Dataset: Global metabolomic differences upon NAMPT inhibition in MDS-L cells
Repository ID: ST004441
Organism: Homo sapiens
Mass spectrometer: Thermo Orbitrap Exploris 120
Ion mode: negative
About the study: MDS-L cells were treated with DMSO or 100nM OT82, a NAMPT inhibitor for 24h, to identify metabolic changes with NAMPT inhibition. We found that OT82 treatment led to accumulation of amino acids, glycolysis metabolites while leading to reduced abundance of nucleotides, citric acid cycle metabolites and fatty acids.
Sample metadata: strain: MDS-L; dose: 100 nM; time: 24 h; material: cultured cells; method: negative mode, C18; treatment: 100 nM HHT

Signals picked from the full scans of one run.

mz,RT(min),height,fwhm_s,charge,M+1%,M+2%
260.976,0.70,3.4e6,6,-,-,-
198.976,0.70,3.0e6,6,1,6,-
608.991,0.70,2.4e6,6,-,-,-
512.972,0.70,1.7e6,6,1,19,34
528.967,0.70,1.3e6,7,-,-,-
504.923,0.70,1.2e6,5,-,-,-
260.910,0.70,1.0e6,5,-,-,-
378.956,0.70,8.1e5,6,-,-,-
666.866,0.70,6.2e5,5,-,-,-
514.951,0.70,6.1e5,5,-,-,-
380.935,0.70,5.2e5,6,-,-,-
506.901,0.70,5.1e5,5,-,-,-
605.004,0.70,4.9e5,2,-,-,-
564.878,0.70,4.6e5,3,-,-,-
600.921,0.70,4.2e5,6,-,-,-
364.961,0.70,4.0e6,6,-,-,-
340.916,0.70,2.5e6,6,-,-,-
200.955,0.70,1.2e6,5,-,-,-
586.944,0.70,9.9e5,6,-,-,-
570.931,0.70,9.8e5,4,-,-,-
460.959,0.70,7.7e5,6,-,-,-
642.822,0.70,4.7e5,4,-,-,-
564.859,0.70,4.1e5,3,-,-,-
586.926,0.70,8.2e5,5,-,-,-
342.895,0.70,5.2e5,5,-,-,-
668.863,0.70,4.1e5,5,-,-,-
298.932,0.71,7.6e5,5,-,-,-
78.959,0.72,2.3e6,6,-,-,-
424.898,0.72,5.8e5,4,-,-,-
748.869,0.72,5.8e5,5,-,-,-
748.952,0.72,4.3e5,7,-,-,-
676.895,0.72,4.0e5,5,-,-,-
584.863,0.73,5.2e5,6,-,-,-
74.962,0.74,4.5e5,5,-,-,-
690.911,0.74,7.5e5,5,-,-,-
608.908,0.74,6.9e5,6,1,30,45
692.908,0.74,4.1e5,5,-,-,-
446.964,0.75,2.2e6,7,-,-,-
484.978,0.75,5.9e5,5,-,-,-
526.905,0.75,5.1e5,5,-,-,-
610.970,0.76,7.8e5,7,-,-,-
772.914,0.76,5.7e5,6,-,-,-
200.955,0.76,9.0e5,2,-,-,-
690.994,0.77,1.3e6,7,-,-,-
632.952,0.77,1.1e6,4,1,17,17
320.971,0.77,1.1e6,5,-,-,-
402.974,0.77,8.9e5,5,-,-,-
610.988,0.77,8.7e5,7,-,-,-
542.962,0.77,6.6e5,6,-,-,-
468.946,0.77,6.6e5,4,-,-,-
618.936,0.77,4.7e5,4,-,-,-
609.994,0.77,4.3e5,6,-,-,-
714.955,0.77,1.3e6,3,1,18,-
550.949,0.77,1.1e6,4,-,-,-
796.958,0.77,8.0e5,3,-,-,-
772.996,0.77,4.9e5,8,1,35,-
624.965,0.77,4.9e5,6,-,-,-
878.961,0.77,4.3e5,5,-,-,-
389.030,0.78,7.7e5,12,-,-,-
685.976,0.78,4.8e5,3,-,-,-
143.021,0.78,9.2e5,11,-,-,-
124.002,0.78,4.9e5,12,-,-,-
305.023,0.79,3.7e7,12,1,9,-
387.026,0.79,3.4e7,11,-,-,-
552.036,0.79,2.3e6,6,-,-,-
524.996,0.79,4.4e5,6,-,-,-
113.022,0.79,1.2e6,6,-,-,-
166.994,0.79,6.8e5,10,-,-,-
469.029,0.80,2.3e7,11,-,-,-
345.016,0.80,6.6e6,6,1,8,2
455.014,0.80,6.3e6,11,1,13,-
427.019,0.80,4.9e6,5,1,13,-
537.017,0.80,4.3e6,6,1,15,-
263.013,0.80,3.8e6,7,1,8,-
574.994,0.80,3.3e6,6,1,14,-
509.022,0.80,2.9e6,6,1,13,-
656.997,0.80,2.8e6,5,1,22,-
410.987,0.80,2.8e6,7,1,10,-
492.991,0.80,2.4e6,7,-,-,-
331.000,0.80,1.3e6,8,1,11,-
413.003,0.80,1.2e6,6,1,13,-
560.978,0.80,1.0e6,6,1,15,-
591.025,0.80,1.0e6,5,1,14,-
642.981,0.80,8.9e5,6,-,-,-
495.006,0.80,7.5e5,6,-,-,-
696.989,0.80,7.0e5,5,-,-,-
614.986,0.80,6.9e5,6,-,-,-
590.968,0.80,6.5e5,6,-,-,-
442.993,0.80,6.2e5,7,-,-,-
661.969,0.80,5.2e5,4,2,40,-
702.971,0.80,5.1e5,5,-,-,-
594.990,0.80,4.5e5,4,2,37,-
676.964,0.80,4.3e5,4,-,-,-
223.020,0.80,1.5e7,11,1,7,-
99.006,0.80,5.1e6,9,1,3,-
181.009,0.80,4.0e6,9,1,5,-
388.030,0.80,3.9e6,12,-,-,-
634.039,0.80,1.5e6,6,1,27,-
797.042,0.80,1.3e6,5,-,-,-
320.997,0.80,1.2e6,8,1,13,-
697.998,0.80,8.5e5,5,-,-,-
307.027,0.80,7.7e5,6,-,-,-
680.958,0.80,7.3e5,5,1,42,-
724.984,0.80,7.0e5,5,1,26,52
396.972,0.80,6.3e5,8,-,-,-
879.044,0.80,6.0e5,5,1,24,-
778.992,0.80,5.2e5,5,-,-,-
836.976,0.80,4.1e5,5,-,-,-
141.017,0.81,1.1e8,12,1,4,-
212.090,0.81,7.3e5,3,-,-,-
248.997,0.81,5.9e5,9,-,-,-
84.991,0.81,5.8e5,5,-,-,-
750.980,0.81,5.8e5,4,2,47,-
360.989,0.81,5.3e5,8,-,-,-
130.087,0.81,5.2e5,2,-,-,-
605.004,0.81,4.7e5,6,-,-,-
888.990,0.81,4.1e5,5,1,38,-
551.032,0.81,1.5e7,6,-,-,-
470.033,0.81,3.1e6,8,1,25,3
619.020,0.81,2.4e6,7,1,19,-
739.000,0.81,2.3e6,5,-,-,-
821.003,0.81,1.7e6,5,1,23,8
470.987,0.81,7.0e5,6,1,17,-
780.001,0.81,5.7e5,4,2,47,-
553.037,0.81,5.7e5,6,-,-,-
633.036,0.82,7.7e6,6,-,-,-
715.039,0.82,4.4e6,5,1,20,-
485.003,0.82,2.4e6,6,-,-,-
403.000,0.82,2.2e6,7,1,12,-
567.006,0.82,2.2e6,6,1,17,-
649.010,0.82,1.6e6,6,1,21,-
701.023,0.82,1.4e6,6,1,25,-
844.964,0.82,8.6e5,4,1,22,-
709.979,0.82,7.3e5,4,-,-,-
762.961,0.82,6.7e5,5,1,34,-
586.974,0.82,5.3e5,4,-,-,-
388.984,0.82,5.3e5,7,-,-,-
649.989,0.82,5.2e5,4,2,47,-
783.026,0.82,5.1e5,5,1,26,-
850.023,0.82,4.1e5,2,-,-,-
768.020,0.82,4.1e5,4,2,58,-
615.995,0.82,8.2e5,4,-,-,-
806.987,0.82,5.6e5,5,1,21,-
731.992,0.82,4.9e5,4,2,48,-
740.003,0.83,4.4e5,5,1,28,-
552.991,0.83,6.6e5,6,-,-,-
903.006,0.83,1.1e6,5,-,-,-
627.976,0.83,7.9e5,4,-,-,-
926.967,0.83,7.1e5,5,-,-,-
832.984,0.83,5.2e5,4,-,-,-
731.013,0.84,9.4e5,5,-,-,-
668.977,0.84,8.1e5,5,-,-,-
478.975,0.84,7.0e5,7,1,13,-
743.973,0.84,5.4e5,4,-,-,-
634.994,0.84,5.0e5,6,-,-,-
791.982,0.84,4.8e5,4,-,-,-
754.974,0.84,4.7e5,6,-,-,-
620.967,0.84,4.4e5,4,-,-,-
664.984,0.84,4.3e5,4,-,-,-
672.971,0.85,5.6e5,5,-,-,-
508.964,0.87,5.0e5,7,-,-,-
156.991,0.87,8.3e5,9,-,-,-
246.981,0.88,1.4e6,5,-,-,-
116.973,0.88,1.4e6,4,-,-,-
328.984,0.88,1.3e6,4,1,9,-
532.983,0.88,5.9e5,7,-,-,-
450.980,0.88,4.2e5,7,-,-,-
368.977,0.88,4.1e5,4,-,-,-
130.087,0.91,4.8e5,3,-,-,-
204.971,0.91,5.3e5,5,-,-,-
96.970,0.94,2.2e6,30,-,-,-
134.895,1.04,4.4e5,23,-,-,-
83.025,1.08,5.9e5,53,-,-,-
217.003,1.23,8.5e5,24,-,-,-
236.971,1.74,6.9e5,52,-,-,-
241.083,1.74,5.3e5,1,1,10,-
235.974,1.76,1.9e6,54,-,-,-
234.976,1.76,1.8e6,51,-,-,-
261.134,1.77,4.7e5,1,1,12,-
168.989,1.78,2.0e6,1,-,-,-
353.049,1.78,1.4e6,1,1,18,4
212.979,1.78,9.7e5,1,-,-,-
215.129,1.78,4.5e5,1,1,12,-
333.091,1.78,6.3e6,1,1,17,5
192.049,1.78,5.1e6,1,1,2,4
289.102,1.78,1.4e6,1,1,16,-
221.082,1.79,1.2e6,1,1,12,-
214.145,1.79,1.1e6,1,1,9,-
417.213,1.80,4.4e5,1,1,21,-
241.072,1.80,6.1e5,1,2,34,-
248.080,1.81,4.6e6,2,2,27,-
497.167,1.81,4.2e5,2,1,29,-
149.061,1.81,1.1e6,2,1,11,-
255.088,1.81,6.1e5,2,2,26,-
229.145,1.81,5.6e5,2,1,12,-
171.103,1.81,5.3e5,4,1,11,-
185.118,1.81,4.9e5,3,1,10,-
161.046,1.82,1.3e6,2,1,5,6
179.057,1.82,1.1e6,2,1,6,8
431.229,1.82,8.0e5,2,1,24,-
228.161,1.82,1.1e6,2,1,13,-
187.134,1.82,1.0e6,3,1,14,-
331.140,1.82,7.1e5,4,1,17,-
285.134,1.83,4.4e5,2,1,16,-
318.980,1.83,6.5e5,1,-,-,-
362.970,1.83,6.0e5,1,1,7,-
315.181,1.83,5.2e5,2,1,18,-
329.161,1.83,5.3e5,3,1,18,-
271.119,1.83,4.3e5,3,-,-,-
243.160,1.84,2.1e6,2,1,13,-
299.044,1.84,2.1e6,4,1,5,10
447.134,1.84,1.5e6,1,1,22,-
103.040,1.84,5.4e5,66,-,-,-
242.176,1.85,2.1e7,2,1,14,1
240.077,1.85,2.6e6,6,1,12,5
412.966,1.85,9.6e5,1,1,9,-
368.977,1.85,7.5e5,1,-,-,-
253.145,1.85,5.7e5,2,1,20,-
317.161,1.85,4.7e5,2,1,16,-
239.078,1.86,2.7e7,6,1,7,7
299.099,1.86,9.1e6,6,1,7,-
285.083,1.86,5.6e6,6,1,7,-
277.051,1.86,1.7e6,6,1,8,-
221.067,1.86,8.9e5,6,1,9,-
201.150,1.86,5.9e5,2,1,10,-
126.965,1.86,9.6e5,79,-,-,-
286.083,1.86,4.8e5,6,1,22,-
275.054,1.87,4.3e6,6,-,-,-
207.106,1.87,6.9e5,4,-,-,-
301.096,1.87,6.1e5,6,-,-,-
300.098,1.87,7.2e5,6,1,25,-
276.054,1.87,4.1e5,6,-,-,-
129.092,1.88,8.6e5,2,1,9,-
215.165,1.90,1.1e6,2,1,13,-
165.041,1.91,1.3e6,2,1,4,8
265.148,1.91,1.2e7,1,1,12,4
297.153,1.91,8.5e6,2,1,17,5
213.150,1.91,1.4e6,2,1,11,-
293.176,1.92,1.8e6,2,1,16,-
112.986,1.92,7.3e5,18,-,-,-
127.001,1.92,1.6e6,24,-,-,-
221.121,1.93,1.0e7,11,1,10,4
222.121,1.93,5.4e5,11,-,-,-
311.169,1.94,2.1e7,2,1,19,5
123.902,1.94,6.1e5,2,-,-,-
279.164,1.94,5.8e5,2,1,15,-
309.174,1.94,2.5e6,1,1,15,-
237.098,1.94,7.5e5,9,1,11,-
141.017,1.95,5.3e6,40,-,-,-
161.100,1.95,6.0e5,11,-,-,-
143.108,1.96,8.4e6,2,1,9,-
353.200,1.96,1.5e6,2,1,17,5
225.111,1.96,7.0e5,2,1,13,-
211.095,1.96,4.5e5,2,-,-,-
325.184,1.96,1.8e7,2,1,19,4
293.180,1.96,3.0e6,2,1,14,5
421.227,1.96,1.1e6,2,1,21,-
397.227,1.96,7.0e5,2,-,-,-
149.061,1.97,6.0e5,3,1,12,-
339.200,1.99,9.7e6,2,1,21,5
337.206,2.00,8.0e5,2,-,-,-
277.144,2.00,4.8e5,2,1,17,-
215.165,2.00,6.1e5,2,1,15,-
270.208,2.00,4.9e5,2,1,19,-
473.283,2.01,1.8e6,2,1,30,5
132.868,2.01,7.1e5,15,-,-,-
381.232,2.01,5.1e5,2,1,17,-
417.211,2.01,4.9e5,2,1,31,-
123.902,2.02,9.3e5,9,-,-,-
221.801,2.02,5.9e5,8,-,-,-
223.798,2.02,6.5e5,8,-,-,-
489.278,2.04,5.5e5,2,1,25,-
157.123,2.05,3.6e6,3,1,9,-
449.249,2.06,5.2e5,2,2,55,-
147.947,2.06,4.0e5,13,-,-,-
450.359,2.08,9.5e5,12,-,-,-
401.302,2.08,4.1e5,2,1,29,-
788.545,2.09,9.4e5,12,1,47,-
792.576,2.09,4.2e5,14,1,46,-
239.060,2.09,9.1e6,2,1,6,10
223.028,2.09,3.6e6,2,1,5,10
240.059,2.09,1.5e6,2,1,6,6
224.028,2.09,5.3e5,2,-,-,-
818.592,2.10,6.0e5,14,-,-,-
760.513,2.10,5.1e5,12,-,-,-
366.222,2.11,8.9e5,6,-,-,-
123.902,2.12,7.7e5,2,-,-,-
465.305,2.12,7.8e5,2,1,28,-
243.197,2.13,7.0e5,2,1,15,-
112.986,2.14,8.5e5,8,-,-,-
80.917,2.14,5.4e5,2,-,-,-
227.165,2.14,4.0e5,2,1,17,-
445.200,2.15,2.4e6,2,1,21,-
207.139,2.15,1.4e6,2,1,13,-
431.184,2.15,1.3e6,2,1,23,-
421.156,2.15,8.0e5,1,1,20,40
157.123,2.15,8.7e6,2,1,10,-
487.419,2.15,1.2e6,2,1,30,4
371.138,2.15,4.1e5,14,1,16,-
473.218,2.16,8.9e7,2,1,28,5
459.202,2.16,1.6e7,2,1,27,4
449.174,2.16,8.0e6,3,1,27,29
365.164,2.16,4.3e6,9,1,9,2
443.242,2.16,3.6e6,17,1,20,-
419.151,2.16,2.1e6,15,1,13,-
453.271,2.16,1.9e6,8,1,24,4
470.261,2.16,1.7e6,17,1,24,-
456.203,2.16,1.2e6,2,1,27,-
571.328,2.16,8.0e5,1,1,52,-
429.180,2.16,7.6e5,4,1,18,-
383.175,2.16,7.2e5,8,-,-,-
463.328,2.16,5.6e5,2,1,20,-
366.163,2.16,4.1e5,9,1,25,-
443.141,2.16,6.1e5,17,1,22,-
211.134,2.17,3.0e6,2,1,15,-
255.197,2.17,8.0e5,2,1,19,-
366.222,2.18,1.7e6,4,-,-,-
377.290,2.18,5.6e5,14,-,-,-
306.197,2.19,7.3e5,13,1,21,-
618.477,2.19,6.2e5,1,1,41,-
375.294,2.19,1.7e7,15,-,-,-
365.218,2.19,1.3e7,16,1,13,-
305.197,2.19,1.1e7,14,1,13,1
351.203,2.19,6.5e6,11,1,11,8
313.238,2.19,1.7e6,2,1,18,-
519.391,2.19,1.6e6,9,1,42,6
411.170,2.19,1.2e6,9,-,-,-
255.233,2.19,8.2e5,23,-,-,-
403.289,2.19,6.9e5,15,-,-,-
367.161,2.19,4.7e5,11,-,-,-
413.197,2.20,8.5e5,2,1,27,-
533.406,2.21,3.0e6,34,1,36,6
307.194,2.21,7.3e5,15,-,-,-
376.297,2.21,3.3e6,13,-,-,-
391.306,2.21,2.2e6,22,-,-,-
367.215,2.21,8.6e5,15,-,-,-
449.295,2.21,5.8e5,11,-,-,-
428.874,2.21,5.1e5,2,-,-,-
430.871,2.22,4.7e5,2,-,-,-
83.050,2.22,2.8e6,1,1,6,-
315.254,2.22,1.9e6,2,1,24,-
446.170,2.22,1.1e6,12,-,-,-
136.892,2.22,8.9e5,6,-,-,-
257.176,2.23,1.3e8,1,1,15,1
587.471,2.23,1.0e7,2,1,39,6
563.381,2.23,3.8e6,2,1,32,5
339.179,2.23,3.0e6,2,1,12,-
134.895,2.23,2.7e6,7,-,-,-
515.359,2.23,2.3e6,1,1,31,-
127.040,2.23,2.0e6,2,1,5,-
183.139,2.23,1.8e6,2,1,12,-
325.163,2.23,1.4e6,2,1,22,-
671.380,2.23,9.4e5,1,1,51,-
421.148,2.23,9.3e5,15,1,15,11
353.164,2.23,8.9e5,2,1,14,-
315.135,2.23,7.5e5,2,1,18,36
537.341,2.23,6.4e5,1,1,33,-
80.917,2.23,6.4e5,10,-,-,-
623.347,2.23,5.0e5,2,1,31,-
225.150,2.23,5.0e5,3,-,-,-
731.568,2.23,4.9e5,2,1,38,-
666.452,2.23,4.6e5,3,1,40,-
303.181,2.23,4.2e5,2,-,-,-
91.022,2.23,5.6e5,1,-,-,-
313.079,2.24,4.4e6,1,1,3,11
314.077,2.24,6.9e5,1,-,-,-
297.047,2.24,4.1e5,2,-,-,-
390.312,2.24,1.8e7,25,-,-,-
366.222,2.24,1.8e6,6,1,15,9
665.449,2.24,9.7e5,3,-,-,-
766.539,2.24,5.2e5,17,-,-,-
469.282,2.24,4.2e5,16,-,-,-
389.309,2.25,7.5e7,25,-,-,-
171.139,2.25,7.3e6,2,1,11,-
425.185,2.25,1.9e6,19,-,-,-
391.315,2.25,1.8e6,21,-,-,-
243.197,2.25,1.2e6,2,1,14,-
501.434,2.25,1.2e6,2,1,31,7
127.001,2.25,6.8e5,4,-,-,-
445.239,2.26,1.2e6,17,-,-,-
477.344,2.26,5.5e5,2,1,25,-
722.513,2.26,5.4e5,18,-,-,-
473.385,2.26,4.2e5,17,1,28,-
467.287,2.28,6.4e6,21,1,23,-
885.550,2.28,2.7e6,8,1,50,21
325.184,2.28,1.7e6,17,1,18,6
407.265,2.28,1.5e6,18,1,22,-
339.200,2.28,9.8e5,17,-,-,-
271.228,2.28,9.1e5,2,1,20,-
392.309,2.28,5.9e5,18,-,-,-
283.264,2.28,5.6e5,21,1,21,-
533.352,2.28,4.2e5,14,-,-,-
365.265,2.28,4.9e6,54,1,20,-
341.174,2.28,4.4e6,12,1,12,38
417.341,2.28,8.4e5,23,-,-,-
511.358,2.28,6.8e5,90,-,-,-
309.174,2.28,5.3e5,38,-,-,-
65.015,2.28,4.7e5,7,-,-,-
327.254,2.28,4.3e5,2,1,22,-
248.080,2.28,4.1e5,14,-,-,-
